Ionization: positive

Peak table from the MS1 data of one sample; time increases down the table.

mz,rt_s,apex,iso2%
633.825,187,2.9e3,-
655.886,188,1.1e4,-
633.315,188,4.8e3,-
913.433,188,4.5e3,-
913.216,188,3.7e3,-
913.621,188,3.7e3,-
147.035,188,3.6e3,-
273.166,189,1.3e4,-
713.425,189,4.4e3,-
692.864,189,3.6e3,-
357.215,189,2.8e3,-
696.432,189,2.8e3,-
724.349,189,4.0e3,-
406.127,189,3.4e3,-
229.139,189,1.3e4,-
173.080,189,3.4e3,-
229.142,190,1.3e4,-
572.832,190,4.0e3,-
217.107,190,6.9e3,-
377.684,190,3.7e3,-
218.974,190,3.7e3,-
358.712,190,1.3e4,-
204.105,190,1.3e4,-
239.969,190,6.0e3,-
716.423,190,4.0e3,-
665.974,190,2.8e3,-
241.105,190,6.3e3,-
495.682,191,3.2e3,-
476.709,191,2.8e3,-
521.805,191,2.9e3,-
188.068,192,3.7e3,-
126.995,192,3.6e3,-
185.113,193,3.3e3,-
503.536,193,3.3e3,-
169.048,193,2.7e3,-
503.791,193,3.7e3,-
167.549,193,4.3e3,-
239.966,194,6.6e3,-
560.971,194,5.4e3,-
236.073,194,2.9e3,-
431.706,194,5.5e3,-
645.593,195,8.2e3,-
645.342,195,5.3e3,-
860.787,195,3.7e3,-
646.100,195,3.0e3,-
860.121,195,3.0e3,-
626.836,195,2.9e3,-
654.831,195,2.9e3,-
239.969,195,5.9e3,-
259.203,196,1.4e4,-
622.347,196,6.7e3,-
339.046,196,4.9e3,-
257.979,196,3.3e3,-
427.882,196,3.3e3,-
450.037,196,3.1e3,-
633.334,196,3.1e3,-
641.324,196,2.9e3,-
567.294,196,4.1e3,-
666.342,196,3.4e3,-
553.782,197,6.6e3,-
553.530,197,6.2e3,-
737.709,197,3.0e3,-
793.435,197,4.4e3,-
631.338,197,3.3e3,-
203.063,198,8.3e3,-
315.076,198,3.2e3,-
299.108,198,1.8e4,-
273.955,198,4.6e3,-
406.651,198,2.7e3,-
634.992,199,3.4e3,-
257.975,199,3.4e3,-
285.131,199,6.2e3,-
830.507,199,2.0e4,-
766.857,199,1.9e4,-
664.811,199,8.1e3,-
869.814,199,4.0e3,-
952.519,199,3.2e3,-
724.851,199,3.1e3,-
869.612,199,3.0e3,-
952.739,199,2.8e3,-
712.010,200,1.9e4,-
830.672,200,1.7e4,-
650.979,200,1.6e4,-
712.152,200,1.5e4,-
185.114,200,1.4e4,-
905.922,200,1.4e4,-
906.099,200,1.2e4,-
830.840,200,9.1e3,-
712.295,200,8.6e3,-
996.609,200,8.3e3,-
767.085,200,8.1e3,-
906.283,200,8.1e3,-
714.731,200,7.6e3,-
779.613,200,5.5e3,-
756.023,200,4.7e3,-
779.796,200,4.2e3,-
952.632,200,3.4e3,-
944.178,200,3.2e3,-
725.010,200,3.2e3,-
755.858,200,3.0e3,-
997.009,200,2.8e3,-
846.267,200,1.7e4,-
939.850,200,1.4e4,-
939.738,200,1.2e4,-
996.508,200,9.6e3,-
939.624,200,6.9e3,-
714.645,200,5.5e3,-
705.645,200,5.0e3,-
846.567,200,4.5e3,-
857.467,200,4.4e3,-
849.967,200,3.8e3,-
907.029,200,3.7e3,-
591.644,200,3.4e3,-
907.224,200,3.1e3,-
906.824,200,3.1e3,-
944.068,200,3.0e3,-
848.263,200,2.9e3,-
766.937,200,1.6e4,-
849.862,200,4.7e3,-
713.943,200,3.1e3,-
247.083,200,3.0e3,-
767.240,200,2.8e3,-
943.952,200,2.8e3,-
715.510,201,5.4e3,-
858.407,201,5.2e3,-
779.889,201,3.3e3,-
895.426,201,5.2e3,-
858.606,201,4.4e3,-
715.345,201,4.4e3,-
746.353,201,4.0e3,-
896.021,201,3.9e3,-
858.206,201,3.5e3,-
240.150,201,1.5e4,-
651.057,201,1.2e4,-
536.278,201,7.7e3,-
746.521,201,5.4e3,-
895.828,201,4.6e3,-
895.621,201,4.6e3,-
771.238,201,3.5e3,-
940.182,201,9.1e3,-
651.362,201,4.3e3,-
895.419,201,3.9e3,-
690.624,202,5.9e3,-
703.269,202,5.4e3,-
527.955,202,4.1e3,-
848.167,202,3.2e3,-
943.394,202,8.3e3,-
594.547,202,7.3e3,-
527.702,202,4.6e3,-
594.294,202,4.4e3,-
481.191,202,4.0e3,-
792.393,202,2.8e3,-
942.393,202,1.6e4,-
641.250,202,1.1e4,-
481.439,202,4.7e3,-
943.889,202,4.5e3,-
628.597,202,4.3e3,-
653.893,202,2.9e3,-
257.135,203,3.2e3,-
834.947,203,3.2e3,-
998.812,204,4.7e3,-
906.462,204,3.0e3,-
933.004,204,1.8e4,-
991.563,204,9.4e3,-
272.936,204,6.8e3,-
933.239,204,9.6e3,-
991.626,204,6.1e3,-
933.356,204,5.2e3,-
991.499,205,1.2e4,-
991.249,205,1.9e4,-
922.503,205,2.8e3,-
203.063,206,1.1e4,-
388.192,206,3.5e3,-
842.596,206,4.0e3,-
805.185,206,3.7e3,-
126.989,206,3.4e3,-
805.583,206,3.3e3,-
873.941,206,4.0e3,-
255.945,207,1.0e4,-
239.966,207,6.3e3,-
842.394,207,3.4e3,-
257.979,207,3.4e3,-
272.933,207,7.2e3,-
615.701,207,4.6e3,-
615.902,207,4.2e3,-
769.614,207,3.0e3,-
834.844,208,3.1e3,-
616.100,208,2.8e3,-
835.007,208,3.0e3,-
573.277,208,2.8e3,-
775.426,209,3.9e3,-
701.822,209,3.5e3,-
304.248,209,7.1e3,-
236.999,209,4.0e3,-
229.139,209,3.6e3,-
720.790,209,4.9e3,-
231.907,209,4.9e3,-
218.974,210,3.3e3,-
331.209,210,7.3e3,-
98.984,211,3.0e3,-
169.046,211,2.9e3,-
198.941,211,1.4e4,-
280.100,211,8.2e3,-
273.955,211,4.1e3,-
763.432,212,3.9e3,-
882.888,212,5.9e3,-
601.582,212,4.4e3,-
171.149,213,1.6e4,-
679.354,213,7.4e3,-
465.889,213,6.1e3,-
698.327,213,3.3e3,-
690.339,213,3.1e3,-
712.047,213,9.5e3,-
678.572,214,8.3e3,-
848.207,214,5.8e3,-
678.974,214,4.9e3,-
678.374,214,4.9e3,-
848.459,214,3.8e3,-
648.765,214,1.1e4,-
678.768,214,7.2e3,-
629.791,214,4.9e3,-
758.567,214,2.8e3,-
608.637,214,3.9e3,-
779.408,214,3.4e3,-
779.730,214,3.0e3,-
239.966,215,6.8e3,-
199.188,215,3.9e3,-
815.430,215,2.7e3,-
970.423,216,6.5e3,-
736.834,216,3.0e3,-
706.870,216,2.1e4,-
714.853,216,2.0e4,-
613.342,216,1.3e4,-
725.843,216,6.1e3,-
489.555,216,5.5e3,-
733.825,216,5.0e3,-
717.860,216,4.3e3,-
471.581,216,4.0e3,-
660.270,216,3.5e3,-
998.499,216,4.0e3,-
607.305,216,3.0e3,-
998.296,216,2.8e3,-
236.168,217,5.0e3,-
607.550,217,4.0e3,-
832.249,217,3.1e3,-
633.852,217,2.8e3,-
149.059,217,1.2e4,-
295.050,217,4.2e3,-
861.426,218,7.5e3,-
656.061,218,5.2e3,-
525.050,218,4.3e3,-
646.323,218,2.0e4,-
656.311,218,4.3e3,-
312.154,218,3.7e3,-
525.253,218,3.4e3,-
655.817,218,3.3e3,-
524.846,218,2.8e3,-
257.975,219,3.5e3,-
234.206,219,3.4e3,-
331.204,219,6.9e3,-
231.907,220,5.1e3,-
278.027,220,3.0e3,-
737.400,221,1.1e4,-
884.678,221,9.7e3,-
884.881,221,9.3e3,-
737.235,221,7.8e3,-
885.079,221,5.5e3,-
737.067,221,4.0e3,-
885.280,221,3.9e3,-
884.279,221,3.8e3,-
737.900,221,3.5e3,-
884.478,221,7.6e3,-
257.979,221,3.1e3,-
236.999,221,4.6e3,-
218.974,222,3.6e3,-
416.355,222,3.0e3,-
904.166,223,3.2e3,-
903.920,223,2.9e3,-
256.954,223,2.8e3,-
73.532,224,2.8e3,-
126.991,224,3.9e3,-
272.933,225,7.7e3,-
337.226,225,7.3e3,-
236.999,225,4.5e3,-
326.085,225,4.5e3,-
231.907,226,5.0e3,-
768.072,226,7.5e3,-
773.162,226,4.4e3,-
853.460,226,3.6e3,-
658.492,226,3.5e3,-
767.905,226,3.4e3,-
918.896,226,2.9e3,-
761.580,227,1.7e4,-
914.693,227,1.4e4,-
913.691,227,1.1e4,-
768.237,227,9.4e3,-
921.681,227,7.8e3,-
768.569,227,6.0e3,-
921.480,227,5.7e3,-
773.414,227,3.9e3,-
658.632,227,3.9e3,-
918.489,227,3.6e3,-
658.771,227,3.1e3,-
765.746,227,3.1e3,-
922.284,227,2.7e3,-
658.783,227,3.2e3,-
385.146,227,1.4e4,-
505.721,228,3.0e3,-
204.176,229,4.5e3,-
844.252,229,6.2e3,-
844.646,229,2.8e3,-
844.450,230,5.2e3,-
668.813,230,4.8e3,-
676.795,230,1.6e4,-
657.822,230,8.6e3,-
315.177,230,3.3e3,-
398.760,230,2.8e3,-
844.045,230,4.7e3,-
126.989,231,3.2e3,-
361.200,231,3.0e3,-
866.873,231,4.2e3,-
759.569,231,2.9e3,-
866.666,231,2.8e3,-
239.966,232,6.4e3,-
788.620,232,2.8e3,-
126.994,233,3.5e3,-
780.541,233,3.2e3,-
282.903,234,2.9e3,-
478.327,234,2.9e3,-
399.769,236,6.0e3,-
301.075,236,3.9e3,-
485.109,236,3.2e3,-
784.580,236,4.1e3,-
734.567,236,3.0e3,-
412.781,236,3.0e3,-
788.616,236,4.7e3,-
758.567,237,7.4e3,-
257.979,237,3.0e3,-
760.582,237,1.8e4,-
787.601,238,4.2e3,-
782.564,238,6.8e3,-
785.584,238,4.7e3,-
841.396,238,3.4e3,-
126.994,239,3.2e3,-
412.776,239,3.0e3,-
658.703,239,2.8e3,-
759.565,239,2.7e3,-
841.226,239,2.8e3,-
808.579,240,3.9e3,-
714.372,240,4.2e3,-
188.919,241,8.7e3,-
273.955,241,5.7e3,-
232.135,241,7.6e3,-
887.911,241,3.7e3,-
888.198,241,3.4e3,-
888.057,242,4.0e3,-
257.975,242,2.9e3,-
887.764,242,2.8e3,-
810.599,242,2.8e3,-
568.751,242,2.7e3,-
738.387,242,4.5e3,-
577.759,242,3.1e3,-
577.557,242,3.0e3,-
577.358,242,2.8e3,-
786.597,243,8.2e3,-
586.562,243,3.9e3,-
585.372,243,3.5e3,-
586.362,243,4.0e3,-
414.337,243,3.8e3,-
727.199,243,2.7e3,-
595.168,243,5.0e3,-
594.175,243,4.5e3,-
595.367,243,4.1e3,-
596.163,243,3.5e3,-
586.161,243,3.4e3,-
594.378,243,3.4e3,-
594.964,243,3.1e3,-
593.976,243,2.9e3,-
603.975,243,6.1e3,-
604.174,243,5.0e3,-
738.214,243,3.5e3,-
602.783,243,3.2e3,-
602.982,244,4.9e3,-
603.773,244,3.9e3,-
604.967,244,3.4e3,-
605.170,244,2.9e3,-
612.781,244,6.1e3,-
612.980,244,5.4e3,-
611.786,244,5.2e3,-
611.989,244,4.2e3,-
554.247,244,3.8e3,-
621.584,244,7.3e3,-
620.593,244,6.1e3,-
621.784,244,5.3e3,-
621.389,244,4.4e3,-
620.391,244,4.0e3,-
462.267,244,3.7e3,-
621.984,244,3.3e3,-
613.970,244,3.0e3,-
629.399,245,5.6e3,-
